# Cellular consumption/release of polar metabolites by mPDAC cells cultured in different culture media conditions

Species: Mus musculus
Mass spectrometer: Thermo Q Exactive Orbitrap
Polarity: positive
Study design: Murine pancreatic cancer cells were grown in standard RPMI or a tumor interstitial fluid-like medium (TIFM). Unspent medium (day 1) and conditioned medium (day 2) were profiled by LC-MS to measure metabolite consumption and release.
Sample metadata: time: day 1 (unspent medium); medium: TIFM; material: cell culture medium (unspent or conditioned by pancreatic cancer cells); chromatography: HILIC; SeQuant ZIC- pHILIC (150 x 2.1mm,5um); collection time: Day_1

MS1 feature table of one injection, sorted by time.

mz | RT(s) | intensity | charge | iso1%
152.071 | 212 | 1.6e5 | - | -
109.809 | 212 | 1.6e5 | - | -
314.181 | 212 | 1.6e5 | - | -
271.362 | 212 | 1.5e5 | - | -
154.123 | 212 | 1.4e5 | - | -
158.612 | 212 | 1.4e5 | - | -
85.261 | 212 | 1.2e5 | - | -
98.814 | 212 | 1.2e5 | - | -
130.159 | 213 | 9.1e5 | - | -
123.064 | 213 | 7.7e5 | - | -
424.013 | 213 | 2.9e5 | - | -
188.448 | 213 | 2.7e5 | - | -
271.365 | 213 | 2.6e5 | - | -
173.102 | 213 | 2.5e5 | - | -
350.412 | 213 | 2.0e5 | - | -
469.811 | 213 | 2.0e5 | - | -
293.158 | 213 | 1.8e5 | - | -
133.073 | 213 | 1.7e5 | - | -
90.092 | 213 | 1.6e5 | - | -
119.072 | 213 | 1.5e5 | - | -
79.115 | 213 | 1.4e5 | - | -
97.534 | 213 | 1.3e5 | - | -
88.810 | 213 | 1.2e5 | - | -
168.776 | 213 | 1.2e5 | - | -
73.611 | 213 | 1.1e5 | - | -
161.093 | 214 | 6.7e5 | - | -
170.093 | 214 | 5.4e5 | - | -
120.102 | 214 | 3.1e5 | - | -
119.090 | 214 | 3.1e5 | - | -
174.117 | 214 | 2.4e5 | - | -
195.067 | 214 | 2.2e5 | - | -
250.989 | 214 | 1.2e5 | - | -
265.119 | 215 | 3.9e5 | - | -
176.113 | 215 | 2.1e5 | - | -
822.687 | 215 | 2.1e5 | - | -
980.279 | 215 | 1.7e5 | - | -
191.092 | 215 | 1.2e5 | - | -
144.066 | 217 | 1.8e5 | - | -
680.480 | 217 | 1.1e5 | - | -
983.278 | 217 | 1.1e5 | - | -
240.171 | 217 | 9.0e4 | - | -
149.083 | 217 | 5.2e4 | - | -
105.954 | 218 | 1.3e5 | - | -
237.912 | 218 | 9.9e4 | - | -
209.123 | 218 | 9.2e4 | - | -
452.396 | 218 | 9.2e4 | - | -
393.287 | 218 | 8.8e4 | - | -
825.713 | 218 | 8.0e4 | - | -
352.322 | 218 | 7.3e4 | - | -
184.109 | 218 | 6.1e4 | - | -
333.336 | 218 | 6.0e4 | - | -
145.980 | 218 | 6.0e4 | - | -
120.056 | 218 | 5.6e4 | - | -
496.422 | 218 | 5.5e4 | - | -
235.914 | 219 | 4.1e5 | - | -
103.956 | 219 | 2.7e5 | - | -
174.106 | 219 | 8.6e4 | - | -
206.123 | 219 | 8.1e4 | - | -
874.785 | 219 | 6.9e4 | - | -
376.343 | 219 | 5.1e4 | - | -
120.066 | 219 | 5.1e4 | - | -
233.915 | 220 | 4.4e5 | - | -
247.108 | 220 | 2.3e5 | - | -
148.097 | 220 | 1.9e5 | - | -
183.042 | 220 | 5.6e4 | - | -
220.109 | 220 | 5.0e4 | - | -
183.102 | 220 | 4.5e4 | - | -
832.241 | 220 | 4.3e4 | - | -
188.958 | 220 | 3.8e4 | - | -
256.228 | 220 | 3.6e4 | - | -
281.150 | 221 | 9.4e5 | 1 | 17
157.098 | 221 | 2.0e5 | - | -
134.082 | 221 | 1.7e5 | - | -
232.155 | 221 | 1.0e5 | - | -
356.373 | 221 | 8.5e4 | - | -
214.145 | 221 | 4.9e4 | - | -
441.389 | 221 | 4.4e4 | - | -
203.140 | 221 | 3.8e4 | - | -
144.977 | 223 | 5.3e4 | - | -
287.075 | 223 | 4.7e4 | - | -
188.092 | 223 | 4.6e4 | - | -
138.055 | 223 | 4.1e4 | - | -
496.341 | 223 | 4.0e4 | - | -
256.177 | 224 | 4.4e4 | - | -
188.129 | 225 | 2.6e5 | 1 | 14
190.119 | 225 | 5.4e4 | - | -
270.156 | 226 | 1.5e5 | - | -
142.123 | 226 | 6.7e4 | - | -
147.095 | 226 | 4.3e4 | - | -
146.102 | 227 | 1.7e5 | - | -
151.053 | 227 | 8.2e4 | - | -
253.129 | 227 | 7.6e4 | - | -
205.065 | 227 | 7.3e4 | - | -
173.093 | 227 | 5.0e4 | - | -
276.218 | 227 | 3.8e4 | - | -
170.118 | 229 | 1.5e5 | - | -
147.077 | 229 | 6.4e4 | - | -
342.172 | 229 | 5.5e4 | - | -
132.076 | 229 | 5.4e4 | - | -
212.170 | 229 | 4.4e4 | - | -
